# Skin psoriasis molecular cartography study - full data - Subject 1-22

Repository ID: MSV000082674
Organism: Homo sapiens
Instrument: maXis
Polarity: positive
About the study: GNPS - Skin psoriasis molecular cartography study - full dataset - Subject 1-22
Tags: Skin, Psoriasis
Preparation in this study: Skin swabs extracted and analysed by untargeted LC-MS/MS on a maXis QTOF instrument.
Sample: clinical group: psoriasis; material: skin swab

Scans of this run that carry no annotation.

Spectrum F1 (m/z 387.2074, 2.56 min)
89.0572 [17] 95.0845 [12] 124.1165 [11] 133.0868 [19] 177.1104 [19]
207.1360 [47] 219.0898 [10] 221.1368 [17] 225.1438 [13] 227.1657 [11]
240.0713 [13] 279.1128 [10] 283.1772 [20] 371.2291 [100]

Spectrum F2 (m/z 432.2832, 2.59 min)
89.0648 [34] 99.0513 [21] 132.0767 [17] 133.0832 [55] 181.0439 [24]
209.0755 [24] 265.1046 [19] 283.0551 [22] 303.0852 [20] 320.1577 [22]
325.1132 [18] 391.0034 [19] 415.2569 [93] 432.2838 [100]

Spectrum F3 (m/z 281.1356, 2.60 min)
181.1167 [14] 184.1202 [23] 190.9815 [12] 198.9338 [8] 202.0836 [21]
210.0161 [9] 225.1231 [13] 239.0912 [23] 245.1178 [18] 257.0265 [27]
265.1479 [31] 279.1275 [15] 281.1329 [100]

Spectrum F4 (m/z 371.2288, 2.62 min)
89.0626 [11] 133.0877 [17] 151.0356 [7] 174.1066 [7] 177.1087 [16]
209.1225 [7] 219.1172 [8] 221.1326 [20] 239.1443 [7] 306.1338 [7]
327.2107 [9] 352.1371 [7] 353.1169 [7] 371.2307 [100]

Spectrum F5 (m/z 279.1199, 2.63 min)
101.0582 [13] 120.0841 [15] 173.0834 [5] 181.0517 [17] 185.0731 [15]
207.1352 [7] 215.1796 [14] 220.0270 [11] 221.0820 [16] 238.1181 [16]
243.1617 [11] 251.1332 [19] 261.0446 [13] 279.1209 [100]

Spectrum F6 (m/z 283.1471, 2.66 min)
81.0717 [8] 151.1072 [6] 158.9967 [6] 165.0907 [6] 173.1523 [7]
181.0883 [6] 193.1621 [6] 225.1076 [6] 254.0482 [9] 265.1451 [8]
266.1444 [7] 266.9999 [10] 281.1439 [12] 283.1503 [100]

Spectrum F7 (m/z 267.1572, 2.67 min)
109.0907 [5] 173.0960 [5] 175.0762 [4] 204.0824 [4] 207.1249 [5]
209.1061 [7] 211.0911 [5] 217.0796 [4] 222.8493 [4] 243.0622 [3]
243.0934 [4] 249.1134 [12] 265.1331 [4] 267.1562 [100]

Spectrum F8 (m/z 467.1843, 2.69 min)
97.0262 [7] 149.0571 [7] 167.0695 [10] 194.0766 [6] 228.0317 [7]
235.0878 [6] 243.0753 [8] 283.1541 [12] 303.0869 [6] 373.0928 [9]
405.2157 [7] 449.1920 [10] 465.2092 [6] 467.1888 [100]

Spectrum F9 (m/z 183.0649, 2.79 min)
95.0477 [10] 97.9680 [5] 113.9655 [6] 123.0453 [41] 138.1001 [2]
140.0474 [13] 154.0609 [7] 155.0717 [36] 156.0817 [8] 159.9641 [8]
170.0525 [4] 177.9838 [9] 183.0628 [100]

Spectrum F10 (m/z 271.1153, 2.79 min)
107.0805 [7] 121.0622 [12] 127.0756 [12] 180.1093 [13] 185.0605 [9]
194.0796 [9] 199.0624 [10] 211.1007 [9] 211.1333 [13] 247.0232 [9]
249.1160 [8] 254.1751 [10] 255.1625 [9] 271.1129 [100]

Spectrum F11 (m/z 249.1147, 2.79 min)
115.0703 [39] 125.0957 [42] 160.0752 [60] 167.0709 [42] 175.0963 [38]
176.1007 [40] 206.0916 [40] 213.1173 [100] 215.1163 [21] 223.1268 [23]
231.0591 [18] 231.1178 [78] 233.1227 [39]

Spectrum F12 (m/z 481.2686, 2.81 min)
137.0610 [11] 167.0618 [4] 177.0190 [5] 197.0812 [5] 267.1580 [8]
271.1076 [6] 281.1142 [6] 285.1242 [4] 297.0706 [5] 297.1027 [8]
315.1165 [7] 387.1161 [4] 445.1075 [4] 481.2640 [100]

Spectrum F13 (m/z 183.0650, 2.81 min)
95.0472 [5] 99.0090 [5] 113.0574 [5] 123.0457 [12] 141.9606 [6]
155.0726 [52] 156.0717 [7] 159.9672 [10] 181.0455 [3] 183.0633 [100]

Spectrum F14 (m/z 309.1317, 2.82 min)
127.0742 [38] 163.0743 [16] 177.0071 [26] 206.9790 [20] 222.0961 [29]
227.1049 [24] 228.1600 [14] 237.0825 [21] 253.0390 [34] 255.0893 [16]
287.0464 [32] 296.0937 [16] 307.1492 [41] 309.1349 [100]

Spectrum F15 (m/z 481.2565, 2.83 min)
117.0929 [15] 137.0586 [100] 138.0634 [14] 169.1251 [16] 209.0389 [15]
209.0833 [22] 233.0701 [15] 251.0676 [15] 257.1248 [21] 267.1624 [36]
271.0975 [17] 297.1118 [35] 306.0991 [16] 315.1194 [53]

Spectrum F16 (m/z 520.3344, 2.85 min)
133.0796 [26] 181.0482 [44] 189.0917 [19] 221.1277 [25] 223.0973 [14]
239.0874 [19] 260.0954 [16] 291.9308 [15] 309.1153 [18] 312.0700 [24]
433.9417 [25] 481.1162 [16] 503.3187 [45] 520.3379 [100]

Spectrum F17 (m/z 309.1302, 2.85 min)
84.9599 [14] 111.0419 [12] 127.0698 [10] 152.0527 [14] 181.0835 [9]
234.0870 [14] 235.0840 [9] 265.1228 [11] 285.0256 [6] 291.1758 [9]
307.1503 [19] 309.1324 [100]

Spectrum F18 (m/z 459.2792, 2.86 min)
89.0577 [100] 133.0831 [53] 177.1124 [26] 178.1107 [20] 233.1429 [15]
239.1564 [32] 245.0434 [19] 261.1448 [22] 266.1841 [17] 267.1588 [20]
305.0985 [18] 371.2278 [15] 457.2419 [15] 459.2855 [88]

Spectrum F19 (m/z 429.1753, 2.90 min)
117.0696 [23] 153.0749 [15] 177.0083 [15] 179.0593 [33] 201.0947 [42]
221.1228 [17] 233.0032 [12] 233.1166 [64] 249.1001 [17] 251.1279 [100]
269.1347 [24] 303.1168 [19] 320.0602 [14] 369.1894 [12]

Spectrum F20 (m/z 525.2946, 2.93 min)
135.0831 [3] 167.0744 [5] 169.0515 [4] 181.0462 [8] 191.0641 [3]
205.0588 [4] 219.0995 [14] 253.0690 [3] 271.1067 [5] 279.1190 [6]
281.1313 [5] 283.1541 [3] 523.2262 [7] 525.2877 [100]

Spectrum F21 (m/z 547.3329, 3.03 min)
133.0850 [64] 134.0950 [14] 177.1098 [40] 181.0491 [22] 185.0713 [14]
213.0701 [14] 239.1538 [13] 291.0845 [13] 297.2337 [13] 305.1342 [14]
333.1205 [15] 365.1717 [10] 444.1118 [14] 547.3375 [100]

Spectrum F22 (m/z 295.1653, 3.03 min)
131.0716 [8] 139.0476 [36] 140.0528 [8] 177.9686 [6] 180.0347 [8]
199.0785 [8] 235.0700 [7] 237.1022 [11] 251.0065 [6] 277.1757 [6]
279.1438 [15] 293.1301 [6] 293.1505 [9] 295.1620 [100]

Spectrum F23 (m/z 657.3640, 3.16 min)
137.0644 [8] 151.0425 [9] 181.0484 [25] 182.0539 [8] 237.0355 [6]
268.1554 [6] 313.1005 [12] 325.0959 [6] 345.1624 [8] 353.1859 [6]
393.1905 [11] 417.1158 [7] 654.4109 [9] 657.3724 [100]

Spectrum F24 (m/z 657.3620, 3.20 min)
181.0550 [10] 285.0299 [5] 295.1226 [6] 315.1020 [5] 323.1359 [6]
334.1694 [7] 335.1668 [6] 338.9954 [6] 344.1165 [5] 423.1888 [7]
472.2241 [6] 654.4285 [6] 655.3183 [6] 657.3623 [100]

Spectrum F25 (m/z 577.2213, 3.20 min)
175.0169 [11] 207.0796 [10] 234.0813 [13] 236.0956 [11] 239.0541 [9]
323.0771 [10] 345.1132 [9] 355.1511 [11] 389.1732 [11] 445.1936 [13]
495.1049 [10] 504.9654 [9] 575.1721 [25] 577.2245 [100]

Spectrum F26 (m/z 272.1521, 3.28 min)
97.0648 [15] 160.0052 [13] 165.0664 [11] 173.0721 [15] 197.0655 [12]
211.0748 [14] 228.1899 [11] 230.9707 [14] 237.1037 [14] 251.0877 [14]
256.0313 [21] 269.1058 [14] 272.1502 [100]

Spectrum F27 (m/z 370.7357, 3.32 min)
89.0612 [26] 117.0906 [24] 129.0505 [25] 133.0848 [100] 139.0536 [25]
177.1164 [25] 193.1668 [23] 199.0928 [23] 208.0665 [23] 211.1728 [45]
213.1290 [23] 221.1367 [23] 260.0536 [26] 369.1963 [34]

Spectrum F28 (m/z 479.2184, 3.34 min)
107.0491 [41] 111.0442 [21] 149.0577 [17] 187.1097 [37] 223.1133 [18]
241.1246 [15] 281.1526 [100] 282.1538 [48] 299.1693 [25] 300.1771 [19]
316.1421 [16] 317.1754 [18] 332.1552 [36] 405.1879 [18]

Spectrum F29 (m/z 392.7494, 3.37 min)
89.0577 [31] 133.0867 [100] 146.0965 [29] 155.0959 [30] 181.0495 [31]
221.1358 [36] 245.1464 [32] 260.1380 [24] 323.1624 [26] 353.2184 [24]
364.0719 [25] 371.2329 [24] 391.1776 [23] 391.2291 [24]

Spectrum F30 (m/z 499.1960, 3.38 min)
107.0481 [4] 207.1206 [4] 247.0846 [4] 258.0909 [4] 271.0954 [4]
286.1860 [6] 301.0689 [4] 301.1519 [5] 321.0794 [6] 337.1357 [5]
347.1092 [5] 367.0810 [5] 383.0977 [6] 499.1949 [100]

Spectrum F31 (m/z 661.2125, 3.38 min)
181.0503 [100] 182.0514 [28] 207.0596 [9] 269.0762 [9] 271.0995 [9]
319.1164 [15] 325.0911 [10] 326.1059 [10] 343.1102 [31] 353.1074 [9]
353.1940 [10] 365.1857 [9] 369.1103 [10] 506.1943 [10]

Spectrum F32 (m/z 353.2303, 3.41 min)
123.0406 [7] 177.0951 [5] 189.1227 [7] 207.0960 [5] 209.1091 [6]
221.1544 [6] 237.1034 [4] 295.1612 [4] 317.1195 [4] 335.2205 [7]
336.2213 [4] 351.1707 [8] 351.2132 [12] 353.2287 [100]

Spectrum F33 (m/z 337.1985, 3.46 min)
86.0926 [11] 135.0987 [7] 191.0777 [8] 192.9490 [8] 211.0697 [6]
211.1285 [6] 224.0186 [6] 307.1400 [6] 319.1278 [6] 321.1301 [4]
321.2011 [5] 335.1721 [8] 335.1881 [8] 337.1976 [100]

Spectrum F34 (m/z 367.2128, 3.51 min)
98.9717 [9] 165.0891 [7] 180.0710 [6] 183.1014 [8] 209.1124 [7]
213.1126 [9] 222.1190 [6] 251.1244 [8] 252.1232 [13] 277.1184 [6]
291.1554 [8] 309.1736 [14] 365.1896 [34] 367.2087 [100]

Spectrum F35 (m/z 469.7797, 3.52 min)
133.0894 [54] 177.1154 [100] 186.9950 [49] 197.1582 [42] 221.1287 [56]
239.0751 [42] 242.1016 [58] 254.1370 [40] 283.1722 [53] 411.1992 [40]
445.1359 [40] 461.2885 [47] 462.2783 [45] 467.2419 [74]

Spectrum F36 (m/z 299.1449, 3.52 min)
107.0491 [49] 137.1297 [17] 165.0234 [16] 181.0791 [16] 183.1018 [16]
197.0509 [20] 205.1179 [32] 211.0700 [13] 219.0682 [17] 237.1457 [12]
247.0841 [17] 268.0268 [20] 283.1577 [30] 299.1490 [100]

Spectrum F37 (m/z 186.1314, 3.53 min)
95.0198 [14] 123.1409 [4] 130.0482 [12] 144.9923 [16] 161.0949 [12]
162.1039 [8] 163.1180 [62] 170.0616 [11] 181.1213 [27] 186.1324 [100]

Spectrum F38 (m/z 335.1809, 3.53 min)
95.0880 [11] 99.0447 [7] 111.0387 [11] 167.0658 [6] 199.0814 [6]
229.1745 [5] 235.0880 [5] 242.1872 [9] 266.9807 [11] 271.0668 [6]
279.1116 [7] 281.1659 [8] 333.1685 [6] 335.1829 [100]

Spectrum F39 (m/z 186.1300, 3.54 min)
107.0541 [19] 123.1192 [17] 145.0979 [12] 163.0412 [12] 163.1167 [100]
163.9654 [10] 177.0132 [11] 181.1321 [24] 186.1330 [30]

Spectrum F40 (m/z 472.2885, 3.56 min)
89.0581 [35] 131.0695 [27] 133.0852 [100] 134.0883 [25] 155.0983 [24]
177.1115 [91] 199.1206 [14] 221.1398 [32] 243.1571 [21] 263.1499 [18]
283.1757 [28] 297.1798 [15] 371.2111 [23] 441.2620 [16]

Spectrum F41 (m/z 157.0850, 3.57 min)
93.0698 [7] 101.0255 [17] 106.9937 [14] 111.0813 [20] 121.0642 [21]
145.0569 [5] 157.0839 [100]

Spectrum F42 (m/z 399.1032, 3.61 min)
117.0977 [16] 147.0464 [27] 151.0795 [20] 165.0887 [30] 193.0499 [22]
193.1581 [16] 221.1133 [21] 237.0746 [17] 249.1082 [26] 361.2358 [16]
397.1003 [16] 397.1739 [27] 397.2022 [28] 399.1049 [100]

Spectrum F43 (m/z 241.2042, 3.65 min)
113.0687 [34] 123.1196 [25] 137.0590 [28] 151.1139 [24] 158.1500 [6]
180.0280 [32] 189.0943 [36] 195.0195 [25] 205.1189 [17] 225.1045 [6]
241.2016 [100]

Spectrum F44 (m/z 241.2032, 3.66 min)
81.0665 [25] 123.1184 [11] 161.0795 [4] 163.1465 [8] 176.1475 [7]
187.0803 [16] 189.0934 [19] 225.1130 [34] 241.2033 [100]

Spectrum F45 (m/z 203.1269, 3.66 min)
96.0527 [18] 139.1088 [23] 143.1363 [5] 203.1299 [100]

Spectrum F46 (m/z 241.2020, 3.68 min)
95.0853 [71] 111.1154 [37] 123.1200 [59] 133.0303 [33] 140.1468 [46]
157.0151 [37] 172.9948 [20] 179.0230 [26] 221.1074 [47] 222.1526 [28]
223.1300 [25] 223.1716 [37] 225.1045 [25] 241.2010 [100]

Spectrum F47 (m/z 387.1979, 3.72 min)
89.0552 [6] 121.1075 [6] 133.0874 [11] 157.1051 [8] 163.0636 [6]
167.1030 [6] 177.1046 [10] 195.0979 [6] 207.0667 [6] 208.0714 [9]
311.1397 [6] 340.1227 [6] 359.1482 [6] 387.1957 [100]

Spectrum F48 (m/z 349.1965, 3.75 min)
89.0593 [10] 127.1174 [14] 131.0503 [12] 137.0962 [9] 171.1007 [9]
173.0544 [11] 182.9882 [11] 185.0234 [10] 215.1244 [9] 273.1457 [10]
295.2218 [14] 347.1842 [16] 347.2188 [9] 349.2000 [100]

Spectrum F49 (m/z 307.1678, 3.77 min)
107.0455 [32] 131.0519 [25] 133.0638 [14] 159.0795 [19] 173.0759 [16]
173.0980 [39] 174.0991 [20] 179.1657 [15] 213.1268 [14] 233.1262 [14]
285.0676 [20] 286.0218 [22] 305.1813 [16] 307.1656 [100]

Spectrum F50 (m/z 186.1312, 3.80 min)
127.0968 [26] 135.0834 [13] 145.0878 [18] 153.1333 [2] 163.1138 [100]
164.1196 [21] 168.1093 [9] 181.1269 [36] 181.1803 [3] 186.1313 [89]

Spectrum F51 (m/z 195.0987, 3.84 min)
177.0373 [6] 195.0985 [100]

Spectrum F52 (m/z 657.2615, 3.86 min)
127.0449 [7] 133.0829 [8] 163.0764 [8] 166.0961 [7] 173.0627 [7]
177.1091 [12] 181.0471 [100] 182.0524 [13] 188.9931 [8] 209.0789 [9]
250.0687 [7] 343.1065 [29] 379.1419 [7] 415.1446 [15]

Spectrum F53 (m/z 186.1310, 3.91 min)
75.0241 [3] 89.0373 [2] 125.0937 [4] 127.0940 [7] 145.1041 [12]
146.1073 [8] 163.1143 [100] 163.9652 [5] 164.1151 [20] 169.1180 [4]
181.1255 [42] 182.1287 [5] 183.1262 [8] 186.1304 [77]

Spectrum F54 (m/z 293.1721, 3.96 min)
95.0806 [12] 107.0841 [11] 112.0855 [14] 123.0426 [18] 181.1221 [15]
191.1053 [11] 203.1342 [15] 209.1089 [29] 211.1659 [16] 229.1605 [14]
257.1848 [20] 277.1960 [12] 291.1609 [33] 293.1746 [100]

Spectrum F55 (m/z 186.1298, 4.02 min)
80.0972 [4] 121.0639 [5] 127.0971 [6] 143.9949 [5] 145.1017 [6]
161.9634 [6] 163.1142 [100] 164.1133 [18] 169.0845 [6] 181.1248 [45]
181.9534 [3] 182.1283 [13] 182.9485 [4] 186.1298 [98]

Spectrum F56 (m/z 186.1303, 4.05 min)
87.0256 [3] 95.0159 [5] 101.0429 [4] 127.0965 [4] 145.1054 [10]
161.1044 [6] 162.0064 [6] 163.1138 [91] 164.1143 [3] 177.0115 [3]
178.0165 [3] 181.1248 [44] 181.9563 [4] 186.1292 [100]

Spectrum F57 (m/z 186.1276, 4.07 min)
79.0197 [7] 93.0385 [5] 99.0615 [7] 101.0574 [5] 127.0963 [8]
139.0785 [4] 145.1048 [25] 163.1136 [79] 164.1182 [18] 167.1438 [4]
181.0462 [4] 181.1241 [32] 182.1309 [7] 186.1310 [100]

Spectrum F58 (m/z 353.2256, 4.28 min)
109.1039 [11] 180.0723 [19] 187.0346 [14] 206.0889 [16] 222.0732 [22]
243.1781 [21] 247.1739 [16] 253.1434 [18] 265.0897 [17] 311.1225 [16]
317.0038 [13] 323.0890 [15] 335.1871 [14] 351.2224 [100]

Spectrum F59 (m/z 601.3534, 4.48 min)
107.0474 [32] 108.0535 [4] 133.0784 [4] 175.1105 [3] 177.1073 [5]
189.1249 [15] 190.1382 [3] 265.1538 [3] 283.1690 [100] 284.1711 [14]

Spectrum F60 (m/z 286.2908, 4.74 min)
133.9712 [2] 153.0903 [4] 155.0079 [3] 183.1733 [4] 226.1745 [3]
240.2308 [100] 241.2343 [43] 242.2403 [6] 250.1524 [4] 253.1938 [3]
266.0083 [4] 279.0612 [4] 284.2237 [3] 286.2893 [25]

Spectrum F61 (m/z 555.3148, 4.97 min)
125.0945 [24] 183.1387 [24] 197.1087 [19] 199.1220 [19] 211.0950 [20]
227.0635 [22] 245.1384 [21] 313.1291 [19] 323.1398 [24] 345.2199 [19]
501.1781 [21] 539.3503 [41] 553.3423 [26] 555.3199 [100]

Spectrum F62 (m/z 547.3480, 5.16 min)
125.1013 [15] 171.1026 [14] 190.1202 [10] 213.1143 [10] 217.1425 [11]
227.1324 [14] 245.1392 [18] 359.2420 [19] 369.2253 [24] 387.2353 [55]
388.2407 [15] 529.3329 [36] 545.3418 [40] 547.3549 [100]

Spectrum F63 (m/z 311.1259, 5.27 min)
121.0972 [19] 125.0954 [38] 133.0597 [17] 142.9354 [26] 153.0871 [21]
182.0854 [21] 203.1768 [18] 205.1286 [18] 207.1360 [18] 211.1725 [19]
230.1326 [25] 293.1688 [19] 295.2285 [45] 311.1224 [100]

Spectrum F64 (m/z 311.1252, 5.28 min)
123.1194 [26] 133.1019 [31] 156.1099 [31] 211.1670 [27] 217.0967 [28]
245.1869 [14] 253.2448 [20] 273.1794 [17] 276.2091 [21] 277.2218 [52]
295.1943 [21] 295.2221 [33] 309.1954 [8] 311.1255 [100]

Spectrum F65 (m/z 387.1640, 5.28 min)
119.0464 [100] 159.0977 [15] 172.9525 [26] 173.1203 [15] 219.1365 [19]
267.1240 [19] 267.2090 [21] 323.1230 [15] 341.1283 [41] 342.1363 [16]
359.1429 [33] 369.2191 [19] 382.1599 [20] 385.2305 [21]

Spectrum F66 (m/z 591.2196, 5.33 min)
137.0633 [31] 171.0781 [21] 175.0754 [39] 189.0887 [34] 203.1056 [55]
205.0495 [27] 221.1440 [19] 247.0606 [100] 248.0643 [23] 289.1448 [52]
306.1630 [20] 311.1262 [27] 327.1601 [33] 591.2227 [28]

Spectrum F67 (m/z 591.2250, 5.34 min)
137.0619 [28] 175.0745 [41] 189.0924 [14] 191.1100 [14] 247.0601 [100]
271.0997 [19] 289.1437 [14] 311.1294 [46] 327.1634 [19] 329.1413 [20]
363.1946 [24] 405.2253 [18] 512.2423 [15] 591.2164 [18]

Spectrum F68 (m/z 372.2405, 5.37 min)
83.0509 [7] 97.1051 [10] 167.0673 [11] 187.0897 [7] 187.1049 [11]
268.2633 [81] 269.2646 [24] 270.9236 [7] 283.1411 [9] 330.2135 [7]
356.2117 [32] 370.2680 [9] 370.2932 [10] 372.2433 [100]

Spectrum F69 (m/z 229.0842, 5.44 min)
151.0433 [100] 154.9987 [7] 169.0515 [22] 185.0472 [24] 207.1808 [17]
211.2081 [13]

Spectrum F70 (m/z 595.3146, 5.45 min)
115.0756 [7] 133.0852 [9] 190.1275 [10] 193.8519 [7] 197.1246 [8]
235.1727 [8] 251.1285 [7] 311.1257 [24] 337.2752 [18] 407.2065 [19]
437.2119 [17] 593.3401 [9] 593.4122 [8] 595.3069 [100]

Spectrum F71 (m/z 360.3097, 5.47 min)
119.0456 [23] 125.0622 [23] 132.1018 [24] 149.1237 [23] 167.1418 [23]
193.0596 [22] 201.1458 [24] 243.0971 [26] 255.2332 [31] 267.2048 [24]
271.1224 [27] 272.1715 [24] 355.2660 [26] 360.3139 [100]

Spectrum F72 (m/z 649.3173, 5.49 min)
89.0596 [14] 97.0764 [16] 139.0806 [20] 227.1305 [20] 249.1173 [20]
259.1201 [14] 289.1507 [17] 351.2119 [14] 367.2496 [19] 433.2638 [15]
437.2494 [15] 438.2392 [20] 462.2839 [15] 649.3207 [100]

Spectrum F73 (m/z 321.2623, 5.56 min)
89.0612 [41] 107.0683 [21] 109.0974 [25] 133.0869 [66] 158.1165 [19]
171.1831 [21] 175.0108 [30] 195.0971 [26] 195.1224 [100] 285.2402 [24]
286.1586 [26] 302.1142 [20] 305.2062 [22] 319.2065 [31]

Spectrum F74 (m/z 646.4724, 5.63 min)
117.0907 [10] 127.1497 [9] 133.0862 [16] 149.0772 [7] 177.1151 [14]
224.1630 [7] 319.2042 [7] 397.2685 [7] 399.1971 [8] 399.2321 [8]
629.4625 [20] 630.4365 [17] 630.6146 [7] 646.4740 [100]

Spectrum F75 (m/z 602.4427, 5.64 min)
133.0884 [32] 171.1047 [11] 177.1127 [26] 190.1180 [8] 227.1274 [10]
399.2404 [14] 400.2374 [9] 415.2286 [16] 446.2609 [7] 569.3318 [18]
585.4236 [15] 586.4173 [7] 599.3559 [9] 602.4481 [100]

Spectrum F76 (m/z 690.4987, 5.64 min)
109.0985 [10] 133.0889 [22] 159.1045 [11] 177.1115 [11] 227.1360 [14]
258.2784 [15] 267.1243 [13] 319.1954 [11] 372.1765 [10] 440.3435 [11]
551.2899 [10] 687.4374 [12] 688.4787 [16] 690.4948 [100]

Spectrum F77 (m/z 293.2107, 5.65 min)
95.0478 [23] 109.0977 [15] 111.0803 [12] 133.0645 [13] 153.0996 [13]
161.0953 [11] 165.1270 [13] 186.0480 [13] 186.9855 [17] 213.1403 [11]
275.0927 [17] 275.1994 [18] 277.2139 [14] 293.2080 [100]

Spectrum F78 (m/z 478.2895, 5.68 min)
177.0604 [40] 179.1037 [27] 207.1472 [27] 216.0641 [31] 228.1573 [37]
237.1080 [26] 255.2271 [28] 337.2733 [100] 373.0770 [26] 383.2687 [26]
417.2328 [26] 428.2823 [29] 435.1866 [27] 476.2613 [37]

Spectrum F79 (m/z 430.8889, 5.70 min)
95.0844 [31] 98.9815 [40] 103.0396 [31] 189.1389 [29] 199.0956 [29]
208.9537 [100] 233.1657 [29] 318.9228 [55] 320.9179 [74] 321.0922 [29]
386.1535 [28] 428.1817 [56] 429.2260 [39] 429.3002 [40]

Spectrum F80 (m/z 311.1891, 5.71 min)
85.0960 [11] 99.1145 [17] 113.1271 [13] 121.0988 [14] 169.1875 [10]
177.0155 [9] 177.1255 [14] 179.1069 [9] 211.0923 [10] 211.1265 [15]
262.2817 [10] 293.2106 [100] 293.2533 [9] 294.2136 [73]

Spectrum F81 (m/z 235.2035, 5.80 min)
86.0981 [13] 217.1940 [29] 218.0414 [9] 231.0942 [25] 235.2044 [100]

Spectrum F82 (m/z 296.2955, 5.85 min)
91.0567 [10] 137.1349 [9] 161.0323 [10] 173.1328 [8] 177.1607 [10]
180.1082 [10] 231.2106 [10] 233.1829 [9] 249.2132 [7] 255.2262 [10]
257.3080 [6] 259.2341 [7] 279.2350 [11] 296.2915 [100]

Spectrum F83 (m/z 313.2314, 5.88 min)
99.0741 [10] 137.1296 [12] 164.0773 [9] 185.0255 [15] 187.1197 [15]
193.1531 [11] 233.1891 [9] 249.2298 [14] 277.2154 [15] 279.2338 [15]
295.1740 [5] 295.2252 [12] 296.2643 [7] 313.2350 [100]

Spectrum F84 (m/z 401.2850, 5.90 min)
109.1024 [3] 163.1136 [3] 180.0965 [2] 201.1626 [3] 215.1262 [3]
233.0814 [3] 283.0907 [3] 296.2941 [66] 297.2495 [4] 297.2972 [25]
298.2928 [4] 399.1837 [19] 399.3581 [6] 401.2860 [100]

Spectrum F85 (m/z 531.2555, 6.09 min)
89.0603 [7] 111.0782 [8] 133.0873 [13] 197.1260 [7] 211.1246 [9]
230.0339 [7] 257.2435 [8] 411.3016 [11] 451.3644 [13] 471.3336 [8]
481.3235 [7] 515.3403 [15] 529.3406 [11] 531.2557 [100]

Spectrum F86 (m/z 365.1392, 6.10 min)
123.0437 [11] 147.0733 [10] 177.1642 [11] 201.1295 [9] 203.1736 [9]
216.2000 [16] 306.1796 [10] 347.2139 [7] 349.2159 [6] 349.2417 [7]
365.1371 [100]

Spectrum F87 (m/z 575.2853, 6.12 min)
133.0913 [3] 178.1111 [3] 193.0475 [4] 211.1620 [2] 245.1390 [3]
385.0906 [8] 413.2087 [2] 455.3368 [11] 456.3471 [2] 496.3848 [2]
498.3456 [3] 503.3053 [3] 512.3268 [2] 575.2808 [100]

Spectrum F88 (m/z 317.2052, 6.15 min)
97.1005 [5] 113.1299 [7] 149.1322 [7] 171.1279 [7] 207.1362 [7]
245.0782 [6] 253.2108 [7] 281.2393 [7] 314.9325 [2] 315.1648 [6]
317.2082 [100]

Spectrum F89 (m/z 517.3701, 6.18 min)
83.0829 [5] 129.0484 [4] 155.0130 [5] 189.1154 [4] 227.2061 [8]
245.1446 [6] 261.1300 [3] 267.1208 [3] 343.2504 [6] 355.2139 [4]
361.1955 [4] 437.1775 [3] 515.3687 [19] 517.3708 [100]

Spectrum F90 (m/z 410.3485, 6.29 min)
89.0579 [9] 121.1037 [7] 133.0860 [18] 177.1121 [5] 181.1519 [4]
222.1374 [5] 239.1470 [19] 243.2326 [10] 288.2570 [4] 307.2540 [5]
349.2842 [4] 393.3198 [100] 394.3233 [31] 410.3493 [20]

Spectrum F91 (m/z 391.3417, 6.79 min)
89.0581 [71] 107.0764 [68] 117.0871 [44] 133.0859 [100] 166.1240 [43]
172.9976 [58] 179.0607 [37] 195.1235 [96] 197.2197 [54] 217.1949 [33]
317.0606 [38] 332.1716 [34] 363.3012 [49] 389.3264 [33]
